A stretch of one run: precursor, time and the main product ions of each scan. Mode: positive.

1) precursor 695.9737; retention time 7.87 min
strong (>30%): 87.050 675.951
medium (5-30%): 203.130 675.456 693.462

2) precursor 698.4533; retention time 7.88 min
strong (>30%): 698.453
medium (5-30%): 87.049 675.450
weak (<5%): 203.129

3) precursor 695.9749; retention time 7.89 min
strong (>30%): 87.049 675.445
medium (5-30%): 203.129 675.945 693.460

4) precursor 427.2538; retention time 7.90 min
strong (>30%): 179.006 194.999 197.015 198.995 213.010 214.990 229.005 247.014 265.078 281.072 427.254
medium (5-30%): 164.991 180.984 181.984 182.999 196.000 196.979 198.018 199.996 210.996 214.010 215.990 217.003 230.004 230.977 231.019 233.002 247.067 248.071 263.062 264.065 266.077 279.093 282.075 283.076 297.067

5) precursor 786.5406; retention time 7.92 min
strong (>30%): 786.541
medium (5-30%): 117.096
weak (<5%): 157.109 175.137 186.129 233.178 447.301

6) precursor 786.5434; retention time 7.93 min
strong (>30%): 786.541
medium (5-30%): 117.094 175.137
weak (<5%): 186.128 233.177 234.183 291.220 313.198 371.246 737.487

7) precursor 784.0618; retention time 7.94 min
strong (>30%): 117.096 175.137 176.142 186.129 233.182 244.168 291.221
medium (5-30%): 157.108 215.150 255.160 313.201 389.253 407.299 429.282

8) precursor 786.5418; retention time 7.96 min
strong (>30%): 786.542
medium (5-30%): 175.136
weak (<5%): 81.038 87.049 99.086 115.080 117.095 186.129 215.149 233.178 234.181 244.168 255.160 273.191 291.222 313.202 389.253 429.279 487.326 661.448 783.542 784.177

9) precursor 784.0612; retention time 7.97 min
strong (>30%): 117.095 175.136 186.129 233.177
medium (5-30%): 157.108 215.150 313.200 331.211 371.241 389.249 429.280 447.296 737.496

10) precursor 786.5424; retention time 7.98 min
strong (>30%): 786.542
medium (5-30%): 117.095 175.137
weak (<5%): 87.052 115.082 186.128 215.152 233.179 244.169 255.157 291.220 313.198 331.211 371.245 389.250 429.284 487.318 505.332 621.422 679.450 680.461 784.171

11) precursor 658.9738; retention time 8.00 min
strong (>30%): 99.086 157.126 495.267
medium (5-30%): 115.080 117.096 607.391

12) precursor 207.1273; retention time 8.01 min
strong (>30%): 83.067 124.091 148.092 165.118
medium (5-30%): 125.074 125.094 149.094 166.101 207.130

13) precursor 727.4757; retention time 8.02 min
strong (>30%): 727.474
medium (5-30%): 87.050 685.440
weak (<5%): 203.126 686.442 704.475 704.974

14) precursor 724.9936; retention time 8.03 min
strong (>30%): 87.049 685.434 686.446
medium (5-30%): 145.089

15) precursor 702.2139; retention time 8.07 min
strong (>30%): 223.067 299.064 355.072 356.072 359.030
medium (5-30%): 73.053 149.049 167.060 224.067 225.047 281.053 285.013 286.013 297.086 300.064 301.063 341.020 357.070 360.030 361.028 371.104 372.104 373.093 429.090 430.092 431.089 445.121
weak (<5%): 91.062 267.003 287.010 298.086 358.072 446.123

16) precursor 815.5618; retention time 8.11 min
strong (>30%): 815.563
medium (5-30%): 117.097 175.139
weak (<5%): 233.181

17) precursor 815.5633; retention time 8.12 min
strong (>30%): 815.565
medium (5-30%): 117.096 175.136
weak (<5%): 186.128 233.179

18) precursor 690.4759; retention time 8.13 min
strong (>30%): 690.474
medium (5-30%): 157.125
weak (<5%): 87.051 99.087 158.132 687.451

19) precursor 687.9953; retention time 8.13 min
strong (>30%): 117.095 157.129 175.138 186.126 223.068 285.015 355.070 359.029 685.432 686.438
medium (5-30%): 177.123 190.906 206.146 357.067 360.034

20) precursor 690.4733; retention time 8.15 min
strong (>30%): 690.474
weak (<5%): 99.087 115.080 117.097 157.126 190.905 215.166 233.180 371.251 687.131 687.470

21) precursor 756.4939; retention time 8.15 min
strong (>30%): 756.494
medium (5-30%): 87.050 117.096
weak (<5%): 200.124 707.470 733.994

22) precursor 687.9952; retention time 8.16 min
strong (>30%): 117.096 157.126 355.069 685.436 686.443
medium (5-30%): 81.034 115.081 167.057 177.121 190.902 215.168 223.067 285.011 299.067 356.072

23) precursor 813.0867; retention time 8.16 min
strong (>30%): 117.096 175.137 186.127 233.178
medium (5-30%): 115.080 157.112 215.148 244.169 255.159 372.250 487.325

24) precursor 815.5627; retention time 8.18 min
strong (>30%): 815.563
medium (5-30%): 117.096 175.137
weak (<5%): 99.088 118.098 157.128 186.129 215.147 233.174 244.169 255.166 291.216 313.203 389.247 447.290

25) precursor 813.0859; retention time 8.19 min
strong (>30%): 117.097 175.138 186.127 215.144 233.178 371.244
medium (5-30%): 157.122 244.170 291.221 389.256 429.281

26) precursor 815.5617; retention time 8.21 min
strong (>30%): 815.563
medium (5-30%): 117.096
weak (<5%): 99.087 115.081 118.100 157.109 175.138 186.128 233.180 291.219 313.202 429.284 813.545

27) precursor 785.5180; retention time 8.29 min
strong (>30%): 785.516
medium (5-30%): 87.050
weak (<5%): 203.132

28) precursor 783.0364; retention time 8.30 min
strong (>30%): 87.050 203.132
medium (5-30%): 117.096 762.522

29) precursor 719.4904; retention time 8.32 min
strong (>30%): 719.493
medium (5-30%): 157.128
weak (<5%): 99.086

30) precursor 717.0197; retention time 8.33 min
strong (>30%): 157.127
medium (5-30%): 99.087 115.082 284.821 371.251

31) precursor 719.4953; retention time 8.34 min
strong (>30%): 719.495
medium (5-30%): 157.128
weak (<5%): 184.892 215.167 371.242

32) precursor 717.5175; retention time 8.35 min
strong (>30%): 99.087 157.126 215.165
medium (5-30%): 158.131

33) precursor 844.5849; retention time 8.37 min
strong (>30%): 844.588
medium (5-30%): 117.095 175.136
weak (<5%): 186.130 215.151 233.180

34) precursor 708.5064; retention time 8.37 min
strong (>30%): 706.155 706.484 706.823
medium (5-30%): 99.088 157.125 356.061 357.067 551.332 607.388 704.972 705.478 705.976

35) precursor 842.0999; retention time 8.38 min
strong (>30%): 117.097 233.179
medium (5-30%): 186.130 503.323

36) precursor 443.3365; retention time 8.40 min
strong (>30%): 443.334
medium (5-30%): 107.973 399.234 441.357

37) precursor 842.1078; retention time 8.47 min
strong (>30%): 117.096 175.136 190.910

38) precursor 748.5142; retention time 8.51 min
strong (>30%): 748.516
medium (5-30%): 99.086 157.128

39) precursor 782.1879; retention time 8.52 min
strong (>30%): 167.058 223.065 299.067 300.066 301.064 355.072 356.073 357.071 358.071 361.028 373.101 782.184
medium (5-30%): 73.052 224.067 225.060 227.047 285.012 286.014 287.009 297.084 302.064 303.064 359.032 359.068 360.030 362.028 363.026 371.102 372.105 374.101 376.084 429.089 430.091 431.091 432.089 447.115

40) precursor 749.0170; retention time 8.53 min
strong (>30%): 749.019
medium (5-30%): 99.086 157.127
weak (<5%): 747.495

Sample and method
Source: Staphylococcus aureus
MS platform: maXis
Preparation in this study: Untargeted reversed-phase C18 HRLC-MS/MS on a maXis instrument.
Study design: Untargeted metabolomics of Staphylococcus aureus grown in cation-adjusted Mueller-Hinton broth (CA-MHB) as part of an antimicrobial resistance metabolomics project.
Sample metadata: method: RP-C18 untargeted HRLC-MS/MS, maXis; medium: CA-MHB
Project: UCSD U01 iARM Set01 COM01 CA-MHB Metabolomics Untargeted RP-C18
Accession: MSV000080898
